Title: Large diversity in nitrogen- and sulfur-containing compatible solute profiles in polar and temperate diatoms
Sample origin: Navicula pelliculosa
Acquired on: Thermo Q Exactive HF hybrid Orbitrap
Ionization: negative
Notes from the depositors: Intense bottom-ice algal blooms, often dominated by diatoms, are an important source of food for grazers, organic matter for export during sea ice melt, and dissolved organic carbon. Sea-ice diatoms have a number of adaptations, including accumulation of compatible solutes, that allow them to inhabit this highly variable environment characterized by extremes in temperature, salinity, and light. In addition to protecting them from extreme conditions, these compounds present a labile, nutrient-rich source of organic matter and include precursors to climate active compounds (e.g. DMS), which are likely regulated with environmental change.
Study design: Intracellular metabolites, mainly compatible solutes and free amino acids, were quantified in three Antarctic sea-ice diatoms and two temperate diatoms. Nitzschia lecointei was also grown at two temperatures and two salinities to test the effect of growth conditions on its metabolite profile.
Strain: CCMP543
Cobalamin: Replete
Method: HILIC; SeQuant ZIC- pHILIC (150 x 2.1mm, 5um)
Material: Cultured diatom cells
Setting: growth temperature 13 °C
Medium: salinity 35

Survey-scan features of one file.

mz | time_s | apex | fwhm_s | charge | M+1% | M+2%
237.125 | 636 | 2.2e5 | 85 | - | - | -
60.974 | 636 | 1.5e5 | 8 | - | - | -
199.170 | 636 | 1.1e5 | 7 | - | - | -
234.135 | 637 | 1.8e5 | 11 | - | - | -
87.019 | 637 | 1.2e5 | 13 | - | - | -
61.027 | 638 | 3.1e5 | 14 | - | - | -
118.050 | 638 | 2.9e5 | 14 | - | - | -
88.987 | 638 | 1.5e5 | 33 | - | - | -
233.924 | 638 | 1.5e5 | 20 | - | - | -
174.954 | 639 | 5.1e5 | 20 | - | - | -
155.946 | 639 | 3.8e5 | 19 | - | - | -
209.934 | 639 | 1.2e5 | 9 | - | - | -
310.903 | 640 | 3.6e5 | 19 | 1 | 27 | -
226.054 | 640 | 2.3e5 | 83 | - | - | -
171.012 | 640 | 2.2e5 | 26 | - | - | -
77.968 | 640 | 2.2e5 | 16 | - | - | -
96.976 | 641 | 7.3e5 | 30 | - | - | -
60.869 | 641 | 7.0e5 | 9 | - | - | -
292.892 | 641 | 3.9e5 | 12 | - | - | -
114.935 | 641 | 2.9e5 | 10 | - | - | -
61.017 | 641 | 1.8e5 | 5 | - | - | -
194.940 | 642 | 5.3e5 | 25 | - | - | -
286.912 | 642 | 2.9e5 | 14 | - | - | -
60.967 | 642 | 2.4e5 | 7 | - | - | -
234.922 | 642 | 1.5e5 | 8 | - | - | -
121.040 | 642 | 1.1e5 | 9 | - | - | -
293.891 | 642 | 8.8e4 | 8 | - | - | -
96.984 | 643 | 2.5e5 | 26 | - | - | -
227.512 | 643 | 2.3e5 | 22 | - | - | -
92.049 | 643 | 1.8e5 | 92 | - | - | -
144.056 | 643 | 1.5e5 | 5 | - | - | -
156.943 | 644 | 4.1e5 | 28 | - | - | -
78.966 | 644 | 1.9e5 | 41 | - | - | -
210.931 | 645 | 2.9e5 | 20 | - | - | -
102.055 | 645 | 1.5e5 | 25 | - | - | -
96.056 | 645 | 1.1e5 | 7 | - | - | -
60.869 | 646 | 5.9e5 | 9 | - | - | -
217.030 | 646 | 9.1e4 | 15 | - | - | -
134.972 | 647 | 2.5e5 | 21 | - | - | -
150.937 | 647 | 2.0e5 | 27 | - | - | -
228.916 | 647 | 1.5e5 | 18 | - | - | -
288.909 | 647 | 1.1e5 | 14 | - | - | -
61.027 | 648 | 3.0e5 | 10 | - | - | -
156.954 | 648 | 1.2e5 | 16 | - | - | -
346.872 | 648 | 1.1e5 | 17 | - | - | -
311.169 | 648 | 9.8e4 | 9 | - | - | -
195.905 | 650 | 1.8e5 | 28 | - | - | -
234.932 | 650 | 1.7e5 | 23 | - | - | -
256.237 | 650 | 1.0e5 | 24 | - | - | -
284.268 | 650 | 9.7e4 | 6 | - | - | -
61.004 | 650 | 3.0e5 | 12 | - | - | -
74.024 | 650 | 2.2e5 | 34 | - | - | -
228.932 | 650 | 1.8e5 | 22 | - | - | -
215.033 | 652 | 2.9e5 | 16 | - | - | -
112.998 | 652 | 1.7e5 | 42 | - | - | -
80.916 | 652 | 1.5e5 | 33 | - | - | -
82.029 | 653 | 6.9e5 | 4 | - | - | -
163.062 | 653 | 6.1e5 | 4 | - | - | -
198.078 | 653 | 2.3e5 | 19 | - | - | -
122.967 | 653 | 1.8e5 | 34 | - | - | -
97.040 | 653 | 1.6e5 | 14 | - | - | -
262.908 | 653 | 1.6e5 | 20 | - | - | -
235.954 | 654 | 1.5e5 | 22 | - | - | -
404.559 | 654 | 1.5e5 | 21 | - | - | -
87.019 | 654 | 1.2e5 | 5 | - | - | -
60.869 | 655 | 6.1e5 | 7 | - | - | -
241.012 | 655 | 5.4e5 | 11 | - | - | -
61.027 | 655 | 3.4e5 | 11 | - | - | -
121.051 | 656 | 5.1e5 | 8 | - | - | -
117.928 | 656 | 2.3e5 | 50 | - | - | -
144.056 | 656 | 1.7e5 | 22 | - | - | -
120.056 | 657 | 6.9e5 | 8 | - | - | -
105.045 | 657 | 6.2e5 | 4 | - | - | -
171.067 | 657 | 5.6e5 | 5 | - | - | -
130.040 | 657 | 5.5e5 | 4 | - | - | -
118.040 | 657 | 5.1e5 | 5 | - | - | -
131.035 | 657 | 4.6e5 | 7 | - | - | -
150.066 | 657 | 3.9e5 | 10 | - | - | -
187.061 | 657 | 3.3e5 | 11 | - | - | -
179.056 | 657 | 1.9e5 | 20 | - | - | -
129.091 | 657 | 8.7e4 | 11 | - | - | -
222.915 | 658 | 2.4e5 | 25 | - | - | -
61.010 | 658 | 1.5e5 | 10 | - | - | -
85.028 | 658 | 1.4e5 | 26 | - | - | -
141.001 | 659 | 2.1e5 | 31 | - | - | -
162.959 | 659 | 1.8e5 | 25 | - | - | -
325.185 | 659 | 1.0e5 | 8 | - | - | -
188.939 | 660 | 1.9e5 | 13 | - | - | -
155.058 | 661 | 1.8e5 | 18 | - | - | -
61.017 | 662 | 3.4e5 | 26 | - | - | -
103.998 | 662 | 1.4e5 | 22 | - | - | -
88.987 | 662 | 1.3e5 | 12 | - | - | -
72.008 | 662 | 1.2e5 | 15 | - | - | -
93.008 | 663 | 1.2e5 | 11 | - | - | -
337.907 | 664 | 4.1e5 | 116 | - | - | -
154.061 | 664 | 3.4e5 | 22 | - | - | -
289.022 | 664 | 2.4e5 | 18 | - | - | -
207.051 | 664 | 1.9e5 | 16 | - | - | -
164.035 | 664 | 1.3e5 | 7 | - | - | -
80.011 | 664 | 1.3e5 | 12 | - | - | -
60.869 | 665 | 6.3e5 | 8 | - | - | -
61.027 | 665 | 3.5e5 | 15 | - | - | -
339.029 | 665 | 1.3e5 | 5 | - | - | -
130.050 | 667 | 1.2e5 | 9 | - | - | -
273.057 | 668 | 3.8e5 | 17 | - | - | -
214.080 | 668 | 1.6e5 | 17 | - | - | -
91.058 | 668 | 1.6e5 | 14 | - | - | -
366.152 | 668 | 1.6e5 | 10 | - | - | -
431.158 | 668 | 7.3e5 | 18 | 1 | 23 | -
253.039 | 668 | 4.6e5 | 16 | - | - | -
288.120 | 668 | 2.4e5 | 19 | - | - | -
90.009 | 668 | 1.7e5 | 8 | - | - | -
214.090 | 668 | 1.5e5 | 6 | - | - | -
192.087 | 669 | 2.8e5 | 12 | - | - | -
313.006 | 669 | 2.5e5 | 11 | - | - | -
483.102 | 669 | 2.2e5 | 14 | - | - | -
285.177 | 669 | 1.0e5 | 9 | - | - | -
430.162 | 670 | 2.4e5 | 13 | - | - | -
60.957 | 671 | 3.1e5 | 34 | - | - | -
404.178 | 671 | 2.2e5 | 13 | - | - | -
72.008 | 671 | 1.5e5 | 7 | - | - | -
467.137 | 672 | 4.8e5 | 11 | - | - | -
85.028 | 672 | 1.5e5 | 9 | - | - | -
94.029 | 672 | 8.2e4 | 5 | - | - | -
461.120 | 673 | 3.4e5 | 10 | - | - | -
285.185 | 673 | 1.4e5 | 13 | - | - | -
92.024 | 674 | 6.7e5 | 4 | - | - | -
68.013 | 674 | 6.3e5 | 5 | - | - | -
82.040 | 674 | 5.5e5 | 8 | - | - | -
110.035 | 674 | 3.7e5 | 6 | - | - | -
267.040 | 674 | 3.6e5 | 16 | - | - | -
61.027 | 674 | 3.0e5 | 16 | - | - | -
146.072 | 674 | 2.1e5 | 22 | - | - | -
210.059 | 674 | 1.7e5 | 54 | - | - | -
284.268 | 674 | 1.3e5 | 5 | - | - | -
116.024 | 674 | 1.3e5 | 12 | - | - | -
60.979 | 675 | 2.9e5 | 31 | - | - | -
213.074 | 675 | 1.9e5 | 19 | - | - | -
114.935 | 675 | 1.8e5 | 5 | - | - | -
165.040 | 675 | 1.6e5 | 24 | - | - | -
329.018 | 675 | 1.2e5 | 6 | - | - | -
365.118 | 677 | 1.3e5 | 5 | - | - | -
137.940 | 677 | 1.2e5 | 9 | - | - | -
60.967 | 678 | 2.3e5 | 20 | - | - | -
164.035 | 678 | 1.7e5 | 39 | - | - | -
141.001 | 678 | 1.0e5 | 20 | - | - | -
125.899 | 678 | 1.0e5 | 13 | - | - | -
379.134 | 679 | 2.9e5 | 9 | - | - | -
123.055 | 680 | 4.9e5 | 8 | - | - | -
124.051 | 680 | 3.4e5 | 6 | - | - | -
195.051 | 680 | 2.7e5 | 12 | - | - | -
187.062 | 680 | 2.1e5 | 7 | - | - | -
138.067 | 680 | 2.0e5 | 7 | - | - | -
160.051 | 680 | 1.9e5 | 7 | - | - | -
111.019 | 680 | 1.6e5 | 7 | - | - | -
161.083 | 680 | 1.4e5 | 9 | - | - | -
165.078 | 680 | 1.3e5 | 7 | - | - | -
143.107 | 680 | 1.1e5 | 16 | - | - | -
80.916 | 680 | 9.1e4 | 6 | - | - | -
115.039 | 681 | 1.5e5 | 18 | - | - | -
89.023 | 681 | 1.4e5 | 6 | - | - | -
401.116 | 681 | 1.4e5 | 9 | - | - | -
61.017 | 683 | 2.9e5 | 13 | - | - | -
299.098 | 683 | 2.4e5 | 18 | - | - | -
129.055 | 683 | 1.5e5 | 16 | - | - | -
112.985 | 683 | 1.1e5 | 15 | - | - | -
88.987 | 683 | 1.1e5 | 6 | - | - | -
61.027 | 684 | 3.1e5 | 13 | - | - | -
93.033 | 684 | 2.9e5 | 76 | - | - | -
114.935 | 684 | 2.4e5 | 6 | - | - | -
313.113 | 685 | 4.8e5 | 11 | - | - | -
61.005 | 685 | 3.1e5 | 23 | - | - | -
173.045 | 685 | 2.0e5 | 40 | - | - | -
115.075 | 685 | 1.6e5 | 32 | - | - | -
191.056 | 685 | 1.5e5 | 18 | - | - | -
146.058 | 685 | 9.6e4 | 9 | - | - | -
214.081 | 686 | 2.5e5 | 51 | - | - | -
207.036 | 686 | 2.0e5 | 22 | - | - | -
61.009 | 686 | 1.9e5 | 11 | - | - | -
335.096 | 686 | 1.5e5 | 8 | - | - | -
78.966 | 686 | 1.4e5 | 10 | - | - | -
117.018 | 687 | 1.7e5 | 14 | - | - | -
241.012 | 688 | 4.4e5 | 11 | - | - | -
201.019 | 688 | 2.8e5 | 14 | - | - | -
60.957 | 688 | 2.6e5 | 17 | - | - | -
121.051 | 689 | 7.4e5 | 4 | - | - | -
92.024 | 689 | 6.7e5 | 5 | - | - | -
105.045 | 689 | 6.4e5 | 4 | - | - | -
131.035 | 689 | 6.1e5 | 13 | - | - | -
134.035 | 689 | 6.0e5 | 4 | - | - | -
148.051 | 689 | 6.0e5 | 5 | - | - | -
163.062 | 689 | 5.9e5 | 5 | - | - | -
130.040 | 689 | 5.7e5 | 5 | - | - | -
157.051 | 689 | 5.4e5 | 5 | - | - | -
136.051 | 689 | 5.0e5 | 5 | - | - | -
118.040 | 689 | 5.0e5 | 4 | - | - | -
171.067 | 689 | 4.7e5 | 5 | - | - | -
159.067 | 689 | 4.6e5 | 4 | - | - | -
107.024 | 689 | 4.5e5 | 4 | - | - | -
133.051 | 689 | 4.1e5 | 5 | - | - | -
186.078 | 689 | 4.1e5 | 6 | - | - | -
150.066 | 689 | 3.7e5 | 15 | - | - | -
162.067 | 689 | 3.6e5 | 7 | - | - | -
90.009 | 689 | 3.5e5 | 8 | - | - | -
147.067 | 689 | 3.5e5 | 10 | - | - | -
198.078 | 689 | 3.1e5 | 7 | - | - | -
95.024 | 689 | 3.0e5 | 8 | - | - | -
108.019 | 689 | 3.0e5 | 6 | - | - | -
189.078 | 689 | 3.0e5 | 4 | - | - | -
173.083 | 689 | 2.3e5 | 18 | - | - | -
227.512 | 689 | 2.3e5 | 24 | - | - | -
177.078 | 689 | 2.2e5 | 5 | - | - | -
137.035 | 689 | 1.9e5 | 5 | - | - | -
202.073 | 689 | 1.9e5 | 35 | - | - | -
96.056 | 689 | 1.7e5 | 5 | - | - | -
185.083 | 689 | 1.3e5 | 7 | - | - | -
80.916 | 689 | 1.3e5 | 5 | - | - | -
155.946 | 689 | 1.1e5 | 8 | - | - | -
82.029 | 690 | 6.5e5 | 5 | - | - | -
123.055 | 690 | 5.0e5 | 4 | - | - | -
82.040 | 690 | 4.7e5 | 5 | - | - | -
319.027 | 690 | 4.5e5 | 15 | - | - | -
81.045 | 690 | 4.3e5 | 11 | - | - | -
111.055 | 690 | 3.6e5 | 6 | - | - | -
99.019 | 690 | 3.5e5 | 5 | - | - | -
65.997 | 690 | 3.4e5 | 17 | - | - | -
175.062 | 690 | 3.3e5 | 7 | - | - | -
113.035 | 690 | 3.2e5 | 19 | - | - | -
110.035 | 690 | 3.2e5 | 12 | - | - | -
487.179 | 690 | 3.0e5 | 10 | - | - | -
86.024 | 690 | 2.9e5 | 6 | - | - | -
125.035 | 690 | 2.6e5 | 7 | - | - | -
121.040 | 690 | 2.6e5 | 26 | - | - | -
124.051 | 690 | 2.4e5 | 6 | - | - | -
402.165 | 690 | 2.3e5 | 9 | - | - | -
96.008 | 690 | 2.3e5 | 46 | - | - | -
134.071 | 690 | 2.0e5 | 8 | - | - | -
144.056 | 690 | 2.0e5 | 31 | - | - | -
97.040 | 690 | 2.0e5 | 15 | - | - | -
172.062 | 690 | 1.9e5 | 25 | - | - | -
184.062 | 690 | 1.5e5 | 14 | - | - | -
102.055 | 690 | 1.1e5 | 8 | - | - | -
78.958 | 691 | 2.1e5 | 13 | - | - | -
116.934 | 691 | 1.5e5 | 23 | - | - | -
87.019 | 691 | 1.3e5 | 6 | - | - | -
114.019 | 692 | 2.9e5 | 27 | - | - | -
197.022 | 693 | 5.6e5 | 11 | - | - | -
256.096 | 693 | 5.3e5 | 13 | - | - | -
192.988 | 693 | 2.3e5 | 8 | - | - | -
216.089 | 693 | 2.2e5 | 8 | - | - | -
143.107 | 693 | 1.3e5 | 10 | - | - | -
226.048 | 693 | 1.1e5 | 9 | - | - | -
77.968 | 694 | 1.5e5 | 12 | - | - | -
60.869 | 695 | 6.2e5 | 9 | - | - | -
132.041 | 695 | 3.0e5 | 11 | - | - | -
175.047 | 696 | 4.3e5 | 12 | - | - | -
96.984 | 696 | 1.4e5 | 21 | - | - | -
89.035 | 697 | 2.4e5 | 10 | - | - | -
174.954 | 697 | 2.0e5 | 24 | - | - | -
171.011 | 697 | 1.8e5 | 14 | - | - | -
161.056 | 697 | 3.7e5 | 13 | - | - | -
232.925 | 697 | 2.3e5 | 18 | - | - | -
222.915 | 697 | 1.8e5 | 13 | - | - | -
404.105 | 698 | 1.2e5 | 10 | - | - | -
80.011 | 698 | 1.1e5 | 19 | - | - | -
146.071 | 699 | 2.1e5 | 11 | - | - | -
347.060 | 699 | 1.8e5 | 16 | - | - | -
89.023 | 700 | 1.2e5 | 14 | - | - | -
119.024 | 700 | 1.1e5 | 5 | - | - | -
156.943 | 701 | 3.1e5 | 24 | - | - | -
368.038 | 701 | 1.7e5 | 9 | - | - | -
141.001 | 701 | 1.2e5 | 11 | - | - | -
155.946 | 701 | 1.1e5 | 7 | - | - | -
173.957 | 702 | 3.1e5 | 15 | - | - | -
113.023 | 702 | 2.5e5 | 17 | - | - | -
339.904 | 702 | 2.1e5 | 43 | - | - | -
72.008 | 702 | 1.7e5 | 39 | - | - | -
208.935 | 702 | 1.2e5 | 8 | - | - | -
164.071 | 706 | 2.6e5 | 16 | - | - | -
208.020 | 706 | 2.4e5 | 12 | - | - | -
184.001 | 706 | 8.9e4 | 7 | - | - | -
114.935 | 707 | 2.3e5 | 6 | - | - | -
227.508 | 707 | 2.1e5 | 25 | - | - | -
202.003 | 708 | 4.3e5 | 19 | - | - | -
359.046 | 708 | 2.4e5 | 17 | - | - | -
316.085 | 708 | 1.8e5 | 14 | - | - | -
344.006 | 708 | 1.2e5 | 14 | - | - | -
138.019 | 708 | 1.1e5 | 7 | - | - | -
191.056 | 708 | 1.0e5 | 7 | - | - | -
60.869 | 709 | 6.5e5 | 7 | - | - | -
88.987 | 709 | 1.4e5 | 13 | - | - | -
61.017 | 710 | 3.2e5 | 14 | - | - | -
486.091 | 710 | 1.8e5 | 7 | - | - | -
341.110 | 710 | 1.6e5 | 25 | - | - | -
293.099 | 710 | 1.4e5 | 11 | - | - | -
331.046 | 711 | 5.4e5 | 13 | - | - | -
353.028 | 711 | 4.7e5 | 12 | - | - | -
320.011 | 711 | 3.7e5 | 15 | - | - | -
215.074 | 711 | 2.7e5 | 39 | - | - | -
522.064 | 711 | 2.3e5 | 8 | - | - | -
191.019 | 711 | 2.2e5 | 17 | - | - | -
60.967 | 711 | 1.9e5 | 12 | - | - | -
476.084 | 711 | 1.5e5 | 8 | - | - | -
64.000 | 711 | 1.5e5 | 20 | - | - | -
506.099 | 711 | 1.4e5 | 7 | - | - | -
147.042 | 711 | 1.4e5 | 14 | - | - | -
60.869 | 712 | 5.6e5 | 4 | - | - | -
163.062 | 712 | 5.5e5 | 4 | - | - | -
484.116 | 712 | 1.2e5 | 4 | - | - | -
118.040 | 713 | 4.8e5 | 4 | - | - | -
343.995 | 713 | 3.8e5 | 11 | - | - | -
61.005 | 713 | 2.5e5 | 8 | - | - | -
87.044 | 713 | 1.7e5 | 45 | - | - | -
164.011 | 714 | 4.2e5 | 9 | - | - | -
500.082 | 714 | 1.8e5 | 13 | - | - | -
61.027 | 714 | 1.7e5 | 8 | - | - | -
210.059 | 714 | 1.6e5 | 7 | - | - | -
183.970 | 714 | 1.1e5 | 11 | - | - | -
161.045 | 715 | 4.1e5 | 17 | - | - | -
60.974 | 715 | 1.4e5 | 9 | - | - | -
114.935 | 716 | 2.5e5 | 25 | - | - | -
60.978 | 716 | 2.2e5 | 15 | - | - | -
662.104 | 717 | 1.8e5 | 13 | - | - | -
116.933 | 717 | 1.4e5 | 36 | - | - | -
341.110 | 717 | 1.2e5 | 6 | - | - | -
85.028 | 718 | 2.2e5 | 35 | - | - | -
171.012 | 718 | 2.0e5 | 24 | - | - | -
112.998 | 718 | 8.8e4 | 10 | - | - | -
214.048 | 719 | 7.0e5 | 9 | - | - | -
474.147 | 719 | 2.2e5 | 8 | - | - | -
241.996 | 719 | 1.1e5 | 8 | - | - | -
164.035 | 719 | 1.0e5 | 6 | - | - | -
163.062 | 720 | 7.2e5 | 5 | - | - | -
121.051 | 720 | 7.0e5 | 6 | - | - | -
123.055 | 720 | 6.7e5 | 4 | - | - | -
81.045 | 720 | 6.6e5 | 4 | - | - | -
171.067 | 720 | 6.5e5 | 11 | - | - | -
131.035 | 720 | 6.4e5 | 6 | - | - | -
66.009 | 720 | 6.0e5 | 6 | - | - | -
122.035 | 720 | 5.8e5 | 5 | - | - | -
150.066 | 720 | 5.8e5 | 4 | - | - | -
134.035 | 720 | 5.8e5 | 12 | - | - | -
95.024 | 720 | 4.8e5 | 5 | - | - | -
301.066 | 720 | 4.8e5 | 9 | - | - | -
110.035 | 720 | 4.4e5 | 5 | - | - | -
124.051 | 720 | 4.3e5 | 4 | - | - | -
138.066 | 720 | 4.3e5 | 6 | - | - | -
111.055 | 720 | 3.9e5 | 5 | - | - | -
133.051 | 720 | 3.9e5 | 6 | - | - | -
107.024 | 720 | 3.7e5 | 8 | - | - | -
147.067 | 720 | 3.7e5 | 6 | - | - | -
65.997 | 720 | 3.6e5 | 7 | - | - | -
108.019 | 720 | 3.6e5 | 7 | - | - | -
121.040 | 720 | 3.4e5 | 4 | - | - | -
97.040 | 720 | 3.4e5 | 4 | - | - | -
60.957 | 720 | 3.3e5 | 34 | - | - | -
111.019 | 720 | 2.8e5 | 5 | - | - | -
144.056 | 720 | 2.2e5 | 11 | - | - | -
125.035 | 720 | 2.0e5 | 11 | - | - | -
96.056 | 720 | 1.8e5 | 6 | - | - | -
191.056 | 720 | 1.7e5 | 11 | - | - | -
305.996 | 720 | 1.1e5 | 10 | - | - | -
187.062 | 720 | 1.1e5 | 6 | - | - | -
112.039 | 720 | 8.9e4 | 12 | - | - | -
61.017 | 721 | 2.7e5 | 12 | - | - | -
61.010 | 721 | 1.7e5 | 11 | - | - | -
71.013 | 721 | 1.5e5 | 22 | - | - | -
112.985 | 721 | 9.9e4 | 9 | - | - | -
60.869 | 722 | 6.7e5 | 9 | - | - | -
187.987 | 722 | 2.6e5 | 14 | - | - | -
287.050 | 724 | 4.6e5 | 9 | - | - | -
61.005 | 724 | 3.1e5 | 11 | - | - | -
61.027 | 724 | 2.9e5 | 53 | - | - | -
194.004 | 724 | 2.5e5 | 18 | - | - | -
323.048 | 724 | 2.0e5 | 9 | - | - | -
148.952 | 724 | 1.5e5 | 20 | - | - | -
99.019 | 725 | 2.5e5 | 21 | - | - | -
324.998 | 726 | 8.8e4 | 9 | - | - | -
96.969 | 727 | 1.1e5 | 13 | - | - | -
157.012 | 728 | 8.6e4 | 12 | - | - | -
72.008 | 729 | 1.5e5 | 7 | - | - | -
249.029 | 729 | 1.4e5 | 12 | - | - | -
164.035 | 729 | 1.2e5 | 10 | - | - | -
171.138 | 729 | 9.7e4 | 10 | - | - | -
87.019 | 730 | 1.5e5 | 20 | - | - | -
214.078 | 730 | 1.3e5 | 11 | - | - | -
194.075 | 731 | 3.9e5 | 12 | - | - | -
105.935 | 731 | 1.7e5 | 9 | - | - | -
61.010 | 732 | 2.2e5 | 19 | - | - | -
175.061 | 733 | 5.2e5 | 17 | - | - | -
61.017 | 733 | 2.6e5 | 6 | - | - | -
131.082 | 734 | 2.6e5 | 20 | - | - | -
73.028 | 734 | 2.4e5 | 15 | - | - | -
60.967 | 734 | 1.8e5 | 7 | - | - | -
77.053 | 734 | 1.2e5 | 7 | - | - | -
227.512 | 735 | 2.1e5 | 32 | - | - | -
129.018 | 735 | 2.0e5 | 15 | - | - | -
259.977 | 735 | 1.7e5 | 13 | - | - | -
229.048 | 735 | 1.6e5 | 14 | - | - | -
174.088 | 736 | 2.0e5 | 14 | - | - | -
